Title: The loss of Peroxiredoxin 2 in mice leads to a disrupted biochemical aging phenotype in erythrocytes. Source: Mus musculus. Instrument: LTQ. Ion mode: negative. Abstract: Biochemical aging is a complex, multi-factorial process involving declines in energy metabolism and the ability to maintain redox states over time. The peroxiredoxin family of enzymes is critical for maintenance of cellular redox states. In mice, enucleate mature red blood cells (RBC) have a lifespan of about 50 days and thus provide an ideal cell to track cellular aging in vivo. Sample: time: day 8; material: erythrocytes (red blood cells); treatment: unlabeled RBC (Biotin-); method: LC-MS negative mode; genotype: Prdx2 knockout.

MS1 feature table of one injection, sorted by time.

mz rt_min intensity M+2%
345.0 2.78 1.0e3 -
363.1 2.78 9.4e2 -
267.1 2.79 1.4e3 -
332.6 2.79 9.9e2 -
446.2 2.79 9.8e2 -
191.1 2.80 4.1e3 -
312.4 2.80 2.3e3 -
250.2 2.80 1.4e3 -
350.7 2.80 1.1e3 -
434.4 2.80 1.0e3 -
242.5 2.81 1.9e3 -
156.3 2.81 1.4e3 -
356.7 2.81 1.3e3 -
396.1 2.81 1.2e3 -
226.2 2.81 1.1e3 -
268.3 2.81 9.6e2 -
515.3 2.82 5.1e3 -
413.3 2.82 4.8e3 19
264.4 2.82 1.0e3 -
558.7 2.83 1.7e3 -
280.3 2.83 1.1e3 -
412.4 2.83 1.1e3 -
559.0 2.84 1.2e3 -
228.9 2.84 7.3e3 -
272.4 2.84 1.3e3 -
228.1 2.86 1.2e3 -
142.2 2.86 1.1e3 -
417.5 2.86 9.9e2 -
251.2 2.87 1.4e3 -
120.4 2.88 2.7e3 -
385.0 2.88 1.7e3 -
641.7 2.88 1.5e3 -
574.2 2.88 1.4e3 -
270.2 2.88 1.9e3 -
168.3 2.88 1.6e3 -
321.7 2.88 1.1e3 -
323.0 2.88 1.1e3 -
421.1 2.89 8.2e3 29
284.4 2.89 3.8e3 -
264.0 2.89 2.2e3 -
314.5 2.89 1.3e3 -
477.0 2.89 1.3e3 -
367.8 2.89 1.2e3 -
823.0 2.89 1.2e3 -
506.5 2.89 1.0e3 -
310.3 2.89 1.0e3 -
433.5 2.89 9.6e2 -
245.9 2.90 1.3e4 -
282.0 2.90 1.3e4 -
243.2 2.90 8.3e3 -
223.1 2.90 7.3e3 -
257.3 2.90 4.2e3 -
494.8 2.90 3.9e3 28
285.1 2.90 3.2e3 -
440.6 2.90 2.4e3 -
296.2 2.90 2.4e3 -
252.2 2.90 2.2e3 -
494.0 2.90 1.7e3 -
363.3 2.90 1.6e3 -
206.3 2.90 1.5e3 -
435.0 2.90 1.4e3 -
298.3 2.90 1.4e3 -
290.0 2.90 1.3e3 -
373.5 2.90 1.2e3 -
443.0 2.90 1.1e3 -
459.3 2.90 1.1e3 -
331.9 2.90 9.8e2 -
332.8 2.90 9.7e2 -
215.1 2.90 2.8e3 -
639.9 2.90 2.8e3 -
232.2 2.90 2.1e3 -
821.0 2.90 1.7e3 -
819.0 2.90 1.3e3 -
265.0 2.90 1.0e3 -
439.5 2.90 9.9e2 -
387.1 2.90 9.3e2 -
284.1 2.91 4.3e3 -
641.9 2.91 2.6e3 -
316.7 2.91 2.5e3 -
620.0 2.91 1.5e3 -
218.1 2.91 1.4e3 -
327.2 2.91 1.2e3 -
437.2 2.91 1.0e3 -
192.1 2.92 1.4e3 -
291.0 2.92 9.5e2 -
191.1 2.92 2.7e3 -
502.6 2.92 1.7e3 -
178.1 2.93 7.5e3 -
204.1 2.93 2.9e3 -
140.2 2.93 1.2e3 -
293.1 2.93 1.0e3 -
413.2 2.94 3.8e3 -
241.1 2.94 3.8e3 -
559.3 2.95 3.4e3 -
365.9 2.95 1.5e3 -
297.3 2.96 3.1e3 -
373.1 2.96 1.2e3 -
272.6 2.96 1.2e3 -
216.1 2.96 9.7e2 -
195.0 2.97 3.5e3 -
280.6 2.98 2.2e3 -
300.3 2.98 1.2e3 -
365.4 2.98 1.1e3 -
286.5 2.98 9.6e2 -
262.4 2.98 9.5e2 -
357.0 2.98 9.4e2 -
313.3 2.99 1.1e3 -
189.1 2.99 2.5e3 -
326.4 2.99 1.0e3 -
400.8 3.00 1.2e3 -
220.2 3.00 1.2e3 -
303.4 3.00 9.9e2 -
160.4 3.01 1.6e3 -
446.2 3.01 1.1e3 -
412.6 3.01 9.7e2 -
120.4 3.02 3.9e3 -
290.9 3.02 9.5e2 -
442.2 3.02 9.3e2 -
312.5 3.03 2.2e3 -
268.2 3.03 1.6e3 -
252.5 3.03 1.2e3 -
194.2 3.04 1.9e3 -
267.4 3.04 1.0e3 -
250.7 3.05 3.7e3 -
338.4 3.05 1.6e3 -
440.4 3.05 1.3e3 -
603.4 3.05 3.0e3 18
272.9 3.05 1.5e3 -
328.6 3.05 1.5e3 -
350.8 3.05 1.4e3 -
266.6 3.06 1.3e3 -
334.6 3.07 2.4e3 -
356.7 3.07 1.6e3 -
258.5 3.07 1.4e3 -
274.2 3.07 1.3e3 -
529.0 3.07 1.1e3 -
309.2 3.07 1.0e3 -
202.4 3.09 3.0e3 -
232.2 3.09 2.2e3 -
333.4 3.09 1.4e3 -
412.5 3.09 1.2e3 -
228.9 3.09 7.3e3 -
462.2 3.09 5.9e3 17
228.1 3.09 5.3e3 -
329.5 3.09 1.6e3 -
250.3 3.09 1.5e3 -
418.5 3.09 1.3e3 -
309.9 3.09 1.0e3 -
156.3 3.10 1.8e3 -
385.1 3.11 1.8e3 -
411.3 3.11 1.5e3 -
206.3 3.11 1.3e3 -
409.6 3.12 1.6e3 -
509.0 3.12 8.0e3 -
327.9 3.12 5.5e3 -
506.9 3.12 3.9e3 -
311.2 3.12 3.2e3 -
773.7 3.12 1.9e3 -
771.8 3.12 1.1e3 -
287.1 3.12 1.1e3 -
488.7 3.13 1.3e4 6
304.8 3.13 6.7e3 -
486.0 3.13 6.6e3 -
325.8 3.13 6.1e3 -
287.7 3.13 5.9e3 -
289.8 3.13 5.1e3 -
278.1 3.13 4.2e3 -
507.0 3.13 4.1e3 -
511.0 3.13 3.8e3 -
280.2 3.13 3.7e3 -
327.0 3.13 3.2e3 -
290.9 3.13 2.0e3 -
301.2 3.13 1.3e3 -
235.1 3.13 1.2e3 -
248.4 3.13 1.0e3 -
777.8 3.13 1.0e3 -
524.9 3.13 1.0e3 -
367.5 3.13 9.6e2 -
303.1 3.14 5.4e3 -
144.4 3.14 4.4e3 -
302.0 3.14 2.3e3 -
775.7 3.14 1.7e3 -
341.9 3.14 1.1e3 -
484.1 3.14 2.2e3 -
302.5 3.14 1.8e3 -
592.5 3.14 1.7e3 -
594.3 3.14 9.7e2 -
647.4 3.15 3.2e3 -
411.7 3.15 1.7e3 -
260.8 3.15 1.1e3 -
462.2 3.16 1.3e4 -
385.1 3.17 2.6e3 -
192.1 3.17 1.1e3 -
494.0 3.17 1.1e3 -
333.6 3.18 2.0e3 -
154.2 3.19 1.3e3 -
338.8 3.20 1.3e3 -
266.3 3.20 9.8e2 -
315.6 3.20 9.3e2 -
314.6 3.21 9.7e2 -
462.1 3.21 8.3e3 9
329.5 3.21 1.0e3 -
618.4 3.21 9.5e2 -
211.2 3.22 3.6e3 -
440.3 3.22 1.8e3 -
140.1 3.22 1.1e3 -
370.5 3.22 1.1e3 -
316.5 3.23 2.1e3 -
204.3 3.23 1.4e3 -
216.2 3.23 1.1e3 -
376.4 3.23 1.0e3 -
268.4 3.24 1.2e3 -
315.3 3.24 1.0e3 -
691.4 3.24 1.8e3 -
329.8 3.24 1.1e3 -
250.2 3.25 1.6e3 -
286.8 3.25 1.6e3 -
217.1 3.25 1.4e3 -
518.5 3.25 1.2e3 -
264.3 3.25 1.1e3 -
237.2 3.25 1.0e3 -
226.5 3.26 1.1e3 -
492.3 3.27 1.4e3 -
272.3 3.27 1.4e3 -
331.7 3.27 1.1e3 -
197.1 3.27 4.1e3 -
371.9 3.27 1.0e3 -
202.2 3.28 2.8e3 -
312.3 3.28 2.0e3 -
196.1 3.28 1.4e3 -
249.2 3.29 1.9e3 -
396.3 3.29 9.5e2 -
266.7 3.30 1.3e3 -
539.9 3.30 1.0e3 -
240.1 3.30 2.9e3 -
328.6 3.30 1.9e3 -
388.1 3.30 1.2e3 -
406.9 3.30 9.9e2 -
372.8 3.31 2.4e3 -
456.5 3.31 1.0e3 -
526.1 3.31 9.6e2 -
244.3 3.32 2.6e3 -
316.8 3.32 2.0e3 -
228.3 3.33 3.7e3 -
735.5 3.33 1.4e3 -
306.0 3.33 1.3e3 -
361.0 3.33 1.2e3 -
365.5 3.33 1.1e3 -
308.4 3.33 1.1e3 -
467.0 3.33 9.8e2 -
243.1 3.34 5.1e3 -
245.0 3.34 4.9e3 -
312.7 3.34 2.3e3 -
401.0 3.34 1.2e3 -
524.1 3.34 1.1e3 -
487.4 3.34 1.0e3 -
608.4 3.35 1.0e3 -
330.6 3.36 2.2e3 -
462.6 3.36 1.2e3 -
452.5 3.36 9.9e2 -
208.1 3.37 5.0e3 -
234.2 3.37 1.1e3 -
236.2 3.37 1.0e3 -
359.1 3.37 9.3e2 -
252.0 3.37 6.2e3 -
440.5 3.37 2.5e3 -
298.7 3.37 1.7e3 -
328.9 3.37 1.5e3 -
266.5 3.37 1.4e3 -
140.2 3.37 1.2e3 -
378.9 3.37 1.2e3 -
288.3 3.37 9.4e2 -
386.9 3.38 1.3e3 -
338.1 3.38 1.1e3 -
481.6 3.38 9.4e2 -
142.3 3.39 4.0e3 -
475.7 3.39 1.1e3 -
421.6 3.39 9.8e2 -
779.5 3.40 1.4e3 -
265.2 3.40 9.4e2 -
326.6 3.40 1.4e3 -
418.1 3.40 1.4e3 -
494.3 3.40 1.0e3 -
518.3 3.40 1.0e3 -
578.4 3.40 9.7e2 -
313.1 3.41 4.8e3 -
364.7 3.41 1.0e3 -
208.1 3.42 3.7e3 -
329.5 3.42 1.4e3 -
394.9 3.42 1.3e3 -
370.7 3.42 1.1e3 -
479.1 3.42 1.1e3 -
268.2 3.43 1.2e3 -
396.7 3.43 9.9e2 -
506.2 3.43 9.5e2 -
521.1 3.43 9.8e2 -
483.0 3.43 9.5e2 -
286.6 3.44 1.8e3 -
237.1 3.44 1.2e3 -
494.3 3.44 1.1e3 -
432.2 3.45 7.2e3 -
233.1 3.45 1.3e3 -
417.0 3.45 1.3e3 -
611.4 3.45 1.2e3 -
259.0 3.45 1.1e3 -
267.2 3.46 2.1e3 -
156.3 3.46 1.5e3 -
340.7 3.46 1.1e3 -
378.9 3.46 9.4e2 -
240.2 3.47 1.3e3 -
448.5 3.47 1.2e3 -
154.2 3.47 2.0e3 -
427.5 3.47 1.8e3 -
456.2 3.47 1.4e3 -
349.1 3.47 1.3e3 -
286.4 3.47 1.3e3 -
748.6 3.47 9.8e2 -
524.6 3.47 9.3e2 -
434.0 3.48 1.4e3 -
416.6 3.48 1.2e3 -
345.4 3.48 9.8e2 -
250.2 3.49 1.5e3 -
540.8 3.49 1.0e3 -
491.8 3.49 1.0e3 -
343.4 3.49 1.0e3 -
164.1 3.50 8.2e3 -
413.8 3.50 1.1e3 -
258.5 3.50 1.0e3 -
287.1 3.50 9.4e2 -
149.1 3.50 9.5e3 -
415.2 3.50 1.2e3 -
389.6 3.50 1.0e3 -
480.1 3.50 9.4e2 -
550.0 3.50 9.4e2 -
540.1 3.50 9.3e2 -
312.5 3.51 2.6e3 -
247.0 3.51 1.4e3 -
590.4 3.51 1.3e3 -
392.7 3.51 1.2e3 -
523.5 3.51 1.1e3 -
432.6 3.51 1.0e3 -
370.8 3.51 9.9e2 -
315.1 3.52 1.6e3 -
338.9 3.52 1.5e3 -
363.4 3.52 9.7e2 -
431.4 3.53 1.7e3 -
429.9 3.53 1.5e3 -
298.3 3.53 1.2e3 -
240.3 3.53 1.2e3 -
492.4 3.53 1.1e3 -
294.2 3.53 1.0e3 -
144.3 3.53 7.9e3 -
314.3 3.53 1.3e3 -
413.8 3.53 1.1e3 -
460.7 3.53 1.1e3 -
601.3 3.53 9.8e2 -
313.2 3.54 3.3e3 -
170.2 3.54 2.4e3 -
524.2 3.54 1.1e3 -
332.6 3.54 1.1e3 -
463.9 3.54 1.1e3 -
695.3 3.54 9.7e2 -
120.4 3.55 3.7e3 -
266.6 3.55 1.8e3 -
228.2 3.56 3.4e3 -
440.3 3.56 2.3e3 -
441.5 3.56 1.1e3 -
429.0 3.56 1.1e3 -
300.4 3.56 1.1e3 -
494.6 3.56 9.9e2 -
202.2 3.56 2.3e3 -
474.2 3.57 1.2e3 -
365.3 3.57 1.1e3 -
445.3 3.57 1.0e3 -
476.2 3.58 1.9e3 -
953.4 3.58 1.6e3 -
333.1 3.59 1.6e3 -
156.3 3.59 1.6e3 -
524.5 3.59 1.2e3 -
442.8 3.59 1.1e3 -
455.9 3.59 9.4e2 -
259.0 3.60 1.3e3 -
247.8 3.60 1.0e3 -
518.6 3.60 9.9e2 -
492.4 3.60 1.0e3 -
468.0 3.61 1.2e3 -
391.9 3.61 1.0e3 -
611.0 3.61 9.6e2 -
350.5 3.62 1.9e3 -
510.0 3.62 1.2e3 -
384.5 3.62 1.2e3 -
404.2 3.62 9.6e2 -
469.0 3.63 5.3e3 12
513.1 3.63 2.5e3 -
456.4 3.63 2.2e3 -
372.7 3.63 1.8e3 -
460.7 3.63 1.1e3 -
303.4 3.63 1.9e3 -
100.3 3.63 1.8e3 -
464.4 3.63 1.5e3 -
